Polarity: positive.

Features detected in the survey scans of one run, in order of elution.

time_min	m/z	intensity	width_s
2.16	450.263	3.1e3	2
2.16	289.926	3.2e3	45
2.17	272.933	6.4e3	1
2.17	239.969	6.3e3	11
2.17	431.534	5.0e3	2
2.18	506.461	1.4e4	2
2.18	506.260	1.1e4	2
2.18	506.662	1.1e4	2
2.18	632.823	9.7e3	2
2.18	632.574	7.5e3	2
2.18	506.861	6.1e3	2
2.18	422.219	5.9e3	2
2.18	267.169	3.6e3	2
2.18	642.309	2.9e3	2
2.18	422.054	3.9e3	2
2.18	272.169	3.3e3	2
2.18	390.208	2.6e3	2
2.19	202.013	6.2e3	115
2.19	408.886	4.0e3	2
2.20	207.111	7.0e3	2
2.20	201.044	6.0e3	2
2.21	241.999	2.6e3	3
2.21	126.989	3.6e3	94
2.22	405.134	3.1e3	2
2.22	403.557	2.6e3	1
2.23	417.244	1.3e4	2
2.23	401.146	6.5e3	2
2.23	297.169	4.9e3	2
2.23	366.206	4.1e3	2
2.23	561.282	4.0e3	2
2.23	561.033	3.5e3	2
2.23	282.903	2.8e3	3
2.23	365.211	8.3e3	2
2.24	430.703	3.7e3	2
2.24	394.717	3.6e3	2
2.24	282.907	3.3e3	3
2.24	241.995	2.6e3	5
2.24	272.933	6.7e3	4
2.24	485.361	3.9e3	2
2.24	600.800	3.4e3	1
2.24	236.992	2.6e3	2
2.24	600.548	2.6e3	2
2.25	621.759	1.1e4	2
2.25	588.786	9.2e3	2
2.25	610.768	5.0e3	2
2.25	318.104	3.9e3	2
2.25	664.246	3.3e3	2
2.26	218.151	5.5e3	83
2.26	607.760	2.7e3	2
2.26	391.227	4.9e3	3
2.27	271.916	3.2e3	5
2.27	299.099	3.4e3	5
2.27	320.079	3.3e3	5
2.27	366.212	2.8e3	2
2.28	433.168	1.6e4	2
2.28	309.694	3.4e3	2
2.28	326.426	3.5e3	2
2.28	326.680	2.8e3	2
2.28	327.524	2.8e3	2
2.29	543.952	5.1e3	2
2.29	282.903	3.0e3	3
2.29	177.955	2.9e3	6
2.29	434.901	2.8e3	2
2.29	218.974	2.7e3	3
2.29	560.772	8.2e3	3
2.29	366.218	3.2e3	2
2.29	582.755	3.2e3	2
2.29	419.885	3.1e3	2
2.29	500.923	3.1e3	2
2.30	239.149	1.2e4	3
2.30	201.110	5.1e3	2
2.30	277.107	3.5e3	3
2.30	353.218	2.9e3	4
2.30	561.816	2.8e3	2
2.30	588.818	2.8e3	2
2.30	561.565	2.6e3	2
2.31	139.017	1.3e4	172
2.31	136.062	8.1e3	6
2.31	239.969	7.1e3	5
2.31	70.012	5.3e3	125
2.31	231.910	4.1e3	2
2.31	544.056	4.1e3	2
2.31	230.141	4.0e3	3
2.31	543.808	3.4e3	2
2.31	571.058	3.0e3	2
2.32	551.563	6.4e3	2
2.32	551.306	5.2e3	2
2.32	231.907	4.2e3	5
2.32	569.319	3.3e3	2
2.32	375.187	2.8e3	3
2.32	401.249	8.6e3	3
2.32	734.740	3.6e3	2
2.33	634.340	3.7e3	2
2.33	623.344	2.7e3	2
2.33	346.223	1.1e4	2
2.34	170.060	1.4e4	2
2.34	622.326	1.4e4	2
2.34	289.049	1.1e4	2
2.34	622.075	9.5e3	2
2.34	159.092	8.6e3	2
